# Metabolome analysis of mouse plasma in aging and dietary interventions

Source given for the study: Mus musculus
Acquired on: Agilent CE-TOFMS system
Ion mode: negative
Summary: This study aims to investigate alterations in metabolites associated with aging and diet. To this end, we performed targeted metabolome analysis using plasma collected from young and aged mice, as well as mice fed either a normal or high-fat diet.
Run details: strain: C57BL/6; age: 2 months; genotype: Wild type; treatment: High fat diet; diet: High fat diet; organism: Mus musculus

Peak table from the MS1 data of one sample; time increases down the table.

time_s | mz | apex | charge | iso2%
1581 | 61.381 | 1.8e3 | - | -
1581 | 118.590 | 1.8e3 | - | -
1583 | 60.459 | 4.2e3 | - | -
1583 | 120.663 | 3.3e3 | - | -
1583 | 118.216 | 2.0e3 | - | -
1583 | 60.184 | 6.9e3 | - | -
1583 | 121.810 | 1.5e3 | - | -
1584 | 61.153 | 2.5e3 | - | -
1585 | 120.332 | 4.9e3 | - | -
1585 | 58.829 | 4.2e3 | - | -
1585 | 62.031 | 2.4e3 | - | -
1585 | 118.084 | 1.9e3 | - | -
1585 | 61.957 | 1.3e3 | - | -
1585 | 60.926 | 2.7e3 | - | -
1585 | 77.022 | 1.6e3 | - | -
1586 | 120.190 | 7.3e3 | - | -
1586 | 118.488 | 1.9e3 | - | -
1587 | 120.849 | 2.8e3 | - | -
1587 | 120.817 | 2.8e3 | - | -
1587 | 118.255 | 1.9e3 | - | -
1587 | 121.740 | 1.6e3 | - | -
1588 | 92.190 | 6.0e3 | - | -
1588 | 121.143 | 2.6e3 | - | -
1588 | 194.988 | 2.4e3 | - | -
1588 | 66.001 | 1.4e3 | - | -
1589 | 61.828 | 1.4e3 | - | -
1589 | 77.996 | 4.5e3 | - | -
1589 | 120.497 | 4.3e3 | - | -
1589 | 92.380 | 2.7e3 | - | -
1589 | 120.971 | 2.4e3 | - | -
1589 | 61.363 | 2.0e3 | - | -
1589 | 92.582 | 1.8e3 | - | -
1589 | 121.572 | 1.8e3 | - | -
1590 | 144.991 | 2.2e3 | - | -
1590 | 61.938 | 1.4e3 | - | -
1591 | 120.536 | 3.6e3 | - | -
1591 | 61.390 | 1.9e3 | - | -
1591 | 61.654 | 1.6e3 | - | -
1592 | 58.580 | 3.7e3 | - | -
1592 | 118.964 | 1.7e3 | - | -
